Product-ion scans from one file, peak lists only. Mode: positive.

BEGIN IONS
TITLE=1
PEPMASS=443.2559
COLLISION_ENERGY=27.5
87.0449 100
161.8402 58
298.8046 56
308.9911 67
END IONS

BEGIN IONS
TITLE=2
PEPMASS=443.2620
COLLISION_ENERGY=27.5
67.0550 1
85.0290 1
151.0757 1
196.2339 1
221.1172 1
230.0385 1
232.0695 1
235.0763 1
337.1082 1
354.1084 1
368.1260 1
369.1303 1
425.2506 1
443.2612 100
END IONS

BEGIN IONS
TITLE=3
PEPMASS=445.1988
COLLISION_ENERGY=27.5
66.9224 20
86.0970 25
151.0752 23
445.1988 100
END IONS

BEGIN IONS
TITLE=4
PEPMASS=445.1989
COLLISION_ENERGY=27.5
70.0659 23
80.9485 8
81.0197 6
96.0819 9
119.0852 10
403.1886 10
445.1989 100
END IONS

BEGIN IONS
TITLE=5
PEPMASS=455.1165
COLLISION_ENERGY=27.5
112.8960 100
455.1161 18
END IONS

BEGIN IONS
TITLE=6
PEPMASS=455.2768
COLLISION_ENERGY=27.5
135.1506 1
271.7222 1
296.9711 1
386.0293 1
455.2766 100
END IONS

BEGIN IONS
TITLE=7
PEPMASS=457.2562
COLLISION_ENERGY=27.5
67.0550 1
88.0764 1
102.0919 1
108.1111 1
151.0756 2
167.1121 1
200.2010 2
266.8411 1
283.2629 2
284.2669 1
427.8443 1
457.2553 100
END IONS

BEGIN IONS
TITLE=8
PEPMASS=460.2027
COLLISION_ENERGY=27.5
55.0551 9
72.0816 100
85.0290 2
116.0710 2
118.0866 80
END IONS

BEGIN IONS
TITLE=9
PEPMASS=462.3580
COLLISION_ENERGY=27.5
78.0891 100
107.0865 75
119.0995 70
417.0622 87
432.8147 82
END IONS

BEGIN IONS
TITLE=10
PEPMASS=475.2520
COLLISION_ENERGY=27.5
85.0290 1
95.0496 1
109.0652 1
139.0389 1
147.0441 1
153.0909 1
169.0976 1
191.1431 1
209.1539 1
227.1638 1
295.1866 1
313.1981 1
457.2399 1
475.2515 100
END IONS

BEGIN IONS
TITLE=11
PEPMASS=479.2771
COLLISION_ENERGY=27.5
69.0013 1
154.0624 2
169.0867 1
216.1826 1
272.3202 1
445.4014 1
461.2901 1
479.2768 100
END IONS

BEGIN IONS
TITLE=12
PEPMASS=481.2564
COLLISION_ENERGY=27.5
164.9202 1
481.2562 100
END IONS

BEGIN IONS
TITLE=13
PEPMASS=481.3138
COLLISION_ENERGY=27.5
67.0550 4
67.9390 4
81.0707 5
100.1050 4
109.1010 5
117.8826 3
159.0656 7
181.0477 7
323.2552 11
445.7164 4
481.3128 100
END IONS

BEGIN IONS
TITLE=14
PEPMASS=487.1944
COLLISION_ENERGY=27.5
81.0707 4
85.0292 4
95.0859 3
105.0187 3
107.0860 6
127.0397 3
133.1020 3
139.0392 6
151.0756 4
203.1793 3
205.1231 3
221.1900 5
325.1077 4
487.1945 100
END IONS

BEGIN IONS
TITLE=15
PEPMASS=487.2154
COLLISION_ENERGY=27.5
71.0498 1
85.0289 1
185.0425 1
331.0998 28
349.1092 1
487.2151 100
END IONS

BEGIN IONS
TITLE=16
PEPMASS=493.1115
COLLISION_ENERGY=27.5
56.9656 3
81.0343 2
84.9605 3
98.9758 9
110.9757 3
116.9865 4
143.0015 2
197.0124 4
219.0183 5
237.0283 3
407.1017 13
425.1109 4
449.1199 21
493.1112 100
END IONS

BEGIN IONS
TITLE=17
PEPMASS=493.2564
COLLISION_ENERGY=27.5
465.2600 1
493.2562 100
END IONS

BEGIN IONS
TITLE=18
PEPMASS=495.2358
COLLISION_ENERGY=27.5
51.0588 1
52.0653 1
67.0550 1
69.0705 1
81.0701 1
91.0552 1
95.0853 1
172.2137 1
184.0732 1
274.0829 1
495.2325 100
END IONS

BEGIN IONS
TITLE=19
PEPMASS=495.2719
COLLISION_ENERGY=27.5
495.2715 100
END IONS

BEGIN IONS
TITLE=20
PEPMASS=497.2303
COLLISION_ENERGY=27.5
66.9861 1
70.9607 1
107.0306 1
161.8632 1
212.1775 1
274.9746 1
337.0612 1
338.0504 1
338.9674 1
355.4174 1
463.3099 1
497.2300 100
END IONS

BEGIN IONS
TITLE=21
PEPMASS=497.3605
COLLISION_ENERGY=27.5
299.1975 1
315.2286 1
497.3598 100
END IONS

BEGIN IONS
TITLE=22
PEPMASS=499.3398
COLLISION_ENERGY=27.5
69.1271 1
69.1314 2
105.0700 1
137.0604 1
499.3394 100
END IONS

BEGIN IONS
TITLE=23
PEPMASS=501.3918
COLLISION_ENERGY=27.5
55.0553 1
65.9258 1
67.0550 1
69.0707 1
79.0549 1
81.0705 2
95.0860 1
109.1021 1
135.0807 1
139.0758 1
168.0420 1
264.0426 1
339.2897 1
501.3916 100
END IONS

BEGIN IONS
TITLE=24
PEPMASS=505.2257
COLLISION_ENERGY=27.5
56.9657 14
98.9759 41
116.9863 14
158.9965 11
225.0799 15
229.0747 10
267.0906 9
325.1323 36
333.0792 40
335.0945 18
343.1427 17
385.1537 9
445.1746 13
505.2289 100
END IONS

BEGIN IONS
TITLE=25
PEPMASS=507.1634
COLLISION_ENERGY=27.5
55.0185 4
67.0548 4
73.9731 2
74.0412 2
81.0703 3
95.0857 3
137.0596 4
147.1155 2
151.0750 4
163.0758 3
213.1240 2
347.7433 2
453.7359 3
507.1604 100
END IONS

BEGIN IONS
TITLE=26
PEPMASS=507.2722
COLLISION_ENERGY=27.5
55.0552 1
134.0578 1
137.0594 1
151.0756 1
507.2714 100
END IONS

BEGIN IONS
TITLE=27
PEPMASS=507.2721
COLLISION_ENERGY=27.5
69.2068 2
479.2790 1
507.2717 100
END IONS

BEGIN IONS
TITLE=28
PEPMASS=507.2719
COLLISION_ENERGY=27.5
129.9173 1
222.0184 1
245.7914 1
442.2135 1
507.2716 100
END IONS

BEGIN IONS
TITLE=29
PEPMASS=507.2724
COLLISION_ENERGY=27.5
56.9244 1
67.0552 1
69.0708 1
70.0340 1
79.0550 1
81.0707 1
93.0708 1
95.0861 2
184.0735 1
237.2222 2
311.2578 1
507.2721 100
END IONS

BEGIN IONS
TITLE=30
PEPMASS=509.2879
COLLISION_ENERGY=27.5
175.0370 1
341.2106 1
479.2368 1
494.2612 2
509.2875 100
END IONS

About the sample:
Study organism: Ardisia japonica
Instrument: Q Exactive
Dataset: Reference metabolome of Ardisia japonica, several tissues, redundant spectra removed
